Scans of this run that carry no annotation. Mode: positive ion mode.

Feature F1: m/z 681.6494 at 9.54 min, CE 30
381.3833(1.000)
211.0731(0.271)
100.1123(0.248)
645.6271(0.240)
364.3577(0.202)
302.7970(0.057)
184.0732(0.049)
62.0640(0.045)
316.2256(0.036)
678.4711(0.036)
327.1630(0.035)
612.9406(0.035)
116.8390(0.032)
100.0951(0.031)

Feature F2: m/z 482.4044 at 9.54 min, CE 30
302.7869(1.000)
89.0602(0.734)
133.0859(0.587)
319.9059(0.311)
159.1065(0.297)
288.7555(0.292)
51.9211(0.291)
456.6934(0.289)
154.8291(0.280)
193.0537(0.270)
104.0729(0.259)

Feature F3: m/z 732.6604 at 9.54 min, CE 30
184.0731(1.000)
185.0765(0.283)
186.0773(0.116)
86.0968(0.043)
302.7973(0.039)
384.3257(0.033)

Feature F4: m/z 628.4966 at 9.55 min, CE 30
89.0600(1.000)
302.7965(0.897)
261.7444(0.367)
275.2425(0.361)
571.9208(0.345)
377.9532(0.329)
59.9034(0.323)
264.3186(0.323)
315.7784(0.303)
115.8381(0.297)
106.0474(0.297)
71.9884(0.295)
508.9971(0.289)
120.9480(0.285)
71.0895(0.256)

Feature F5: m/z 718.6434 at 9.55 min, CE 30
302.7995(1.000)
302.7821(0.756)
344.7749(0.671)
62.0840(0.641)
604.4337(0.635)
423.7920(0.606)
384.3257(0.582)
142.9689(0.567)
337.0357(0.552)
349.0996(0.550)
170.1130(0.543)
326.7632(0.527)
98.1361(0.521)
66.9420(0.520)
85.0420(0.498)
52.9271(0.489)

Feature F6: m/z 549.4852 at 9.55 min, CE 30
302.7842(1.000)
302.8036(0.756)
95.0859(0.589)
255.7195(0.568)
452.2679(0.561)
463.8663(0.554)
210.7606(0.529)
173.8271(0.501)
204.0948(0.495)
72.9823(0.488)
482.7927(0.479)
249.8259(0.465)
146.0148(0.460)

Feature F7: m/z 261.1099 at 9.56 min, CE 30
261.1097(1.000)
51.9491(0.367)
74.0968(0.365)
61.9941(0.359)
142.9426(0.346)
53.9561(0.341)

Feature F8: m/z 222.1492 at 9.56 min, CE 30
222.1486(1.000)
149.0593(0.244)
162.0911(0.205)
197.2509(0.202)
181.0399(0.195)
136.9453(0.185)
55.9695(0.168)

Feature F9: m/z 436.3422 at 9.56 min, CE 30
302.7934(1.000)
330.2457(0.430)
374.7085(0.354)
321.0923(0.327)
59.9815(0.307)
94.0762(0.278)

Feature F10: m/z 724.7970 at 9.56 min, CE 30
302.7816(1.000)
302.8013(0.817)
702.2542(0.700)
359.8701(0.539)
497.8897(0.529)
320.7603(0.514)
508.8732(0.487)
537.3272(0.470)
431.0983(0.464)
318.7756(0.461)
338.3713(0.461)
436.9074(0.460)
483.5216(0.457)
214.9284(0.442)
148.0217(0.440)
168.0919(0.439)

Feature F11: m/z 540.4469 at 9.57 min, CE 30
302.7824(1.000)
89.0601(0.955)
133.0861(0.750)
302.8022(0.735)
135.1003(0.500)
302.0329(0.499)
390.4486(0.491)
57.0560(0.433)
228.2909(0.429)

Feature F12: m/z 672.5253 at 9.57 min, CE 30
302.7943(1.000)
89.0602(0.837)
296.1852(0.442)
451.7291(0.433)
612.3692(0.412)
593.9328(0.395)
62.0886(0.386)
147.9855(0.384)
500.0894(0.369)
133.0858(0.344)
157.8056(0.344)
346.1113(0.341)
284.2597(0.339)
71.0075(0.334)
157.0378(0.306)

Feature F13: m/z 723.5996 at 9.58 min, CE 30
723.6012(1.000)
302.7828(0.183)
302.8024(0.168)
530.1195(0.095)
349.0043(0.091)
248.7529(0.085)
586.0001(0.080)
630.3039(0.079)
547.3765(0.073)

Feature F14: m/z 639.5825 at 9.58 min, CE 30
302.7900(1.000)
358.3099(0.650)
105.0703(0.445)
625.3467(0.327)
471.0340(0.301)
128.9325(0.267)
122.9156(0.250)
117.9830(0.242)

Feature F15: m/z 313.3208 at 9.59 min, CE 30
313.3211(1.000)
142.1590(0.868)
302.7823(0.784)
172.1697(0.760)
302.8023(0.544)
91.0547(0.411)
111.0718(0.342)
69.0082(0.316)
95.0696(0.308)
152.0353(0.301)

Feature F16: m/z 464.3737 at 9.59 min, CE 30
211.1883(1.000)
211.1737(0.263)
302.7988(0.257)
302.7802(0.247)
211.1992(0.222)
386.8585(0.147)
57.9434(0.137)
167.0786(0.129)

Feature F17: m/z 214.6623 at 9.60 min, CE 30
163.9904(1.000)
94.1143(0.848)

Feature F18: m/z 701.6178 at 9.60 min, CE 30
184.0732(1.000)
384.3255(0.323)
401.3521(0.054)
355.2978(0.050)
86.0967(0.035)

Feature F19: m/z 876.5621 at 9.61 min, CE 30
302.8002(1.000)
302.7791(0.561)
701.7778(0.360)
500.4071(0.328)
602.9450(0.307)
111.9139(0.301)
551.3660(0.293)
89.0195(0.292)
297.8281(0.289)
195.2496(0.285)

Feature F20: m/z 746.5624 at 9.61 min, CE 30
384.3253(1.000)
401.3514(0.323)
89.0601(0.105)
302.7864(0.095)
355.2985(0.088)
131.0853(0.071)
133.0858(0.042)
105.0704(0.039)
302.8062(0.037)
365.1107(0.036)
225.9057(0.035)
413.3098(0.035)
208.1016(0.034)
79.0816(0.033)
376.6946(0.032)
290.8859(0.032)
160.8697(0.032)
548.4232(0.031)
117.0700(0.030)

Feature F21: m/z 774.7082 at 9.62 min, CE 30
74.0970(1.000)
184.0732(0.843)
384.3245(0.272)
302.7821(0.264)
302.8021(0.252)
390.2812(0.133)
471.5721(0.130)
463.8842(0.127)
737.0358(0.123)
89.1122(0.111)
100.0533(0.108)

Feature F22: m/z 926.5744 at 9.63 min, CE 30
302.7826(1.000)
302.8036(0.685)
885.1261(0.462)
628.8756(0.436)
650.5964(0.436)
360.9094(0.435)
85.9991(0.387)
814.5839(0.374)
622.6682(0.371)
878.6555(0.370)
426.7815(0.353)
65.8952(0.300)

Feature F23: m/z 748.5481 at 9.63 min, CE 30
184.0732(1.000)
302.7838(0.484)
385.3279(0.217)
702.2241(0.190)
636.7083(0.143)
692.4658(0.139)
71.9821(0.135)
391.1713(0.126)
54.9691(0.121)
53.0395(0.113)

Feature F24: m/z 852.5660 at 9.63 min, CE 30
302.7825(1.000)
184.0737(0.554)
302.8038(0.465)
702.2396(0.447)
589.9108(0.328)
340.0632(0.316)
367.3539(0.316)
353.3054(0.292)
94.0512(0.262)
74.9471(0.260)

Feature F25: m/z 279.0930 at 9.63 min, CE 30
279.0931(1.000)
210.7525(0.494)
149.0234(0.132)
199.0319(0.048)
134.0894(0.046)
94.9477(0.044)
52.0046(0.041)
50.9750(0.041)

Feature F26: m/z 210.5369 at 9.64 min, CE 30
149.0594(1.000)
62.0721(0.966)
87.0444(0.960)
128.0192(0.903)
107.0706(0.790)
105.9271(0.775)
182.8694(0.714)
88.0731(0.713)
83.8922(0.686)

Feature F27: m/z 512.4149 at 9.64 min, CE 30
210.9024(1.000)
89.0602(0.295)
210.9170(0.268)
302.7977(0.241)
210.8898(0.172)
187.1616(0.135)
446.9944(0.133)
271.9959(0.129)
133.0856(0.123)
88.1169(0.120)
170.8177(0.119)
144.9349(0.119)
62.0712(0.117)
367.7484(0.113)
58.0750(0.113)
79.0285(0.111)

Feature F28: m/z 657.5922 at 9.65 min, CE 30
358.3095(1.000)
215.0001(0.913)
384.3259(0.716)
105.0702(0.373)
302.7955(0.270)
564.3755(0.248)
374.0631(0.245)
536.6646(0.226)
179.8574(0.225)
90.0246(0.216)
260.2237(0.213)

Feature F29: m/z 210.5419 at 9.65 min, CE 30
87.0444(1.000)
149.0596(0.962)
59.0498(0.768)
128.0193(0.671)
147.0500(0.566)
61.0123(0.519)
201.0670(0.480)
60.0298(0.442)

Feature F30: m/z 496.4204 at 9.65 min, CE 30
302.8003(1.000)
302.7793(0.578)
89.0599(0.484)
275.1108(0.340)
202.7766(0.295)
268.3047(0.290)
61.9497(0.272)
76.0876(0.257)

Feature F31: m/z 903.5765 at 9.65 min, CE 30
302.7888(1.000)
492.1920(0.327)
396.6930(0.286)
703.0371(0.280)
304.0750(0.272)
67.0547(0.265)
290.3605(0.259)
698.0211(0.253)
305.9773(0.244)
548.9320(0.241)
164.8811(0.236)
665.6460(0.230)
116.9858(0.222)
252.7468(0.210)

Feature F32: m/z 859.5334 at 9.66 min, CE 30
302.7841(1.000)
62.0455(0.884)
350.9895(0.714)
763.6886(0.683)
703.1474(0.673)
518.6646(0.665)
341.1471(0.657)
510.2124(0.597)
212.9639(0.593)
609.8737(0.586)
286.3003(0.577)
125.8392(0.556)
215.9697(0.544)

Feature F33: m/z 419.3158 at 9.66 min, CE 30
302.7868(1.000)
71.0860(0.722)
318.6631(0.562)
310.0108(0.552)
186.7825(0.505)

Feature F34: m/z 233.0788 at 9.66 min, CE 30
233.0784(1.000)
151.0744(0.664)
205.1202(0.581)
66.9114(0.509)
107.9235(0.503)

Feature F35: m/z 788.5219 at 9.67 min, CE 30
302.7842(1.000)
709.9100(0.496)
698.2822(0.223)
124.9933(0.209)
95.9608(0.195)
175.8217(0.195)
79.1100(0.193)
157.9346(0.186)
507.0910(0.175)
447.5238(0.171)
97.0770(0.168)
75.9520(0.167)
95.9646(0.157)
75.9640(0.150)

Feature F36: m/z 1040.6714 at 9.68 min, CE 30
264.2683(1.000)
302.7843(0.557)
302.8045(0.471)
701.2093(0.302)
533.2982(0.292)
481.1519(0.289)
435.9632(0.284)
304.3707(0.279)
511.2695(0.272)
1033.5046(0.270)
372.7055(0.245)
221.0947(0.237)
339.9551(0.221)
211.8440(0.220)

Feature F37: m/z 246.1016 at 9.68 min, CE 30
84.9601(1.000)
213.9943(0.986)
214.0079(0.907)
79.8921(0.439)
138.8448(0.437)
128.1295(0.436)
169.0858(0.433)
186.8054(0.420)
147.0192(0.402)
55.0455(0.393)

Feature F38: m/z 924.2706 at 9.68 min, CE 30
355.0688(1.000)
359.0266(0.662)
302.7947(0.617)
285.0091(0.564)
454.7744(0.553)
594.4976(0.544)
769.9440(0.488)
672.4253(0.480)
167.0544(0.459)
842.2271(0.437)
487.9987(0.424)

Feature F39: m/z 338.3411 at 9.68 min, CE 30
302.7897(1.000)
242.0744(0.919)
275.8241(0.903)
104.0072(0.817)
117.1238(0.797)
217.7641(0.744)

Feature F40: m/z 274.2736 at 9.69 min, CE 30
274.2736(1.000)
215.0004(0.123)
98.8553(0.032)
214.9907(0.032)
61.9412(0.028)
53.9995(0.026)

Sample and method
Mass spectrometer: Thermo Q Exactive HF-X Orbitrap
Study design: Hep3B liver cells expressing wild type or I148M mutant PNPLA3 were grown with or without oleic acid to study effects on the cellular lipidome. The design crosses genotype with oleic acid supplementation, with three biological replicates and technical injections each.
Run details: method: data-dependent MS2, positive mode; run type: pooled QC; material: Hep3B Cells; chromatography: Reversed phase; Thermo Accucore C30 (150 x 2.1mm,2.6um)
Title: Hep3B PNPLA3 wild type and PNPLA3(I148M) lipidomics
